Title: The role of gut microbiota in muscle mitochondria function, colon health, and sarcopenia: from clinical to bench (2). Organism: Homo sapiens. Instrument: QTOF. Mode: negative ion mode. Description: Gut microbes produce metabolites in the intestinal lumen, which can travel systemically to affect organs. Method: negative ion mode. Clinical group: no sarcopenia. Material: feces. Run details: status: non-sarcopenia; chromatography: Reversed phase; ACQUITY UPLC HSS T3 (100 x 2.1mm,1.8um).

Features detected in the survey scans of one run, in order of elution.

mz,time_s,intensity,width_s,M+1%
217.119,67,9.6e2,2,-
228.098,67,7.8e2,3,-
313.140,67,7.7e2,2,-
323.097,67,6.6e2,2,-
100.077,67,6.4e2,2,-
252.073,67,6.3e2,2,-
231.135,67,6.2e2,2,-
173.093,67,6.1e2,3,-
97.960,67,5.5e2,12,-
305.087,67,5.5e2,3,-
113.025,67,5.2e2,5,-
94.030,67,4.6e2,2,-
133.051,67,4.1e2,2,-
363.941,67,2.7e2,5,-
292.103,68,1.0e3,3,-
170.045,68,7.7e2,2,-
133.015,68,7.3e2,16,-
191.055,68,6.6e2,3,-
85.030,68,6.0e2,2,-
233.066,68,3.7e2,2,-
129.020,68,2.6e2,3,-
281.036,68,1.2e3,3,-
341.029,68,5.0e2,3,-
200.056,69,1.2e3,5,-
110.025,69,4.9e2,2,-
367.927,69,1.0e3,2,-
369.923,69,6.6e2,2,-
403.904,69,6.4e2,2,-
165.912,70,3.8e2,3,-
130.943,70,3.6e2,4,-
415.027,70,4.8e2,5,-
147.946,70,2.5e2,2,-
173.082,71,7.4e2,4,-
59.015,71,2.4e2,2,-
159.066,71,8.8e2,5,-
161.045,71,8.2e2,13,-
259.129,71,5.9e2,4,-
209.949,71,3.3e2,3,-
127.871,72,1.1e3,20,-
87.045,72,7.3e2,5,-
131.035,72,7.0e2,9,-
250.037,72,5.7e2,3,-
186.077,72,5.3e2,7,-
220.991,72,4.5e2,2,-
184.061,72,9.0e2,3,-
353.108,72,5.4e2,3,-
157.863,72,4.3e2,8,-
288.075,72,4.3e2,2,-
212.090,72,3.2e2,2,-
88.041,72,3.2e2,3,-
290.929,72,3.2e2,2,-
151.887,72,2.7e2,4,-
170.885,72,2.5e2,3,-
116.018,73,8.5e2,4,-
173.045,73,6.4e2,6,-
232.029,73,5.2e2,2,-
87.926,73,2.9e2,5,-
240.994,74,9.8e2,4,-
219.012,74,4.6e2,3,-
256.960,74,4.4e2,4,-
983.990,74,2.7e2,4,-
291.986,74,7.1e2,5,-
265.078,74,6.5e2,3,-
206.021,74,6.3e2,4,-
271.923,74,4.3e2,4,-
272.929,74,3.3e2,2,-
279.857,75,1.3e3,4,-
238.072,75,9.5e2,5,-
285.880,75,8.9e2,4,-
221.987,75,7.0e2,5,-
261.053,75,5.6e2,3,-
296.007,75,5.4e2,2,-
120.039,75,5.0e2,5,-
210.940,75,4.6e2,6,-
249.903,75,4.6e2,3,-
73.030,75,4.0e2,2,-
243.881,75,9.7e2,4,-
194.083,75,6.2e2,4,-
158.847,75,3.2e2,6,-
129.056,75,3.2e2,5,-
159.860,75,3.2e2,6,-
277.860,76,1.3e3,5,-
193.816,76,3.0e2,5,-
176.034,76,4.4e2,4,-
118.023,77,5.7e2,4,-
303.050,77,1.2e3,4,-
330.069,77,9.6e2,4,-
265.041,77,8.5e2,3,-
353.929,77,8.5e2,4,-
365.041,77,7.4e2,4,-
409.979,77,5.5e2,3,-
305.047,77,5.3e2,3,-
111.020,77,4.7e2,3,-
325.033,77,4.4e2,2,-
285.108,77,3.9e2,4,-
400.021,77,2.9e2,2,-
389.905,78,1.2e3,4,-
391.938,78,7.2e2,4,-
290.063,78,7.0e2,3,-
287.086,78,6.2e2,3,-
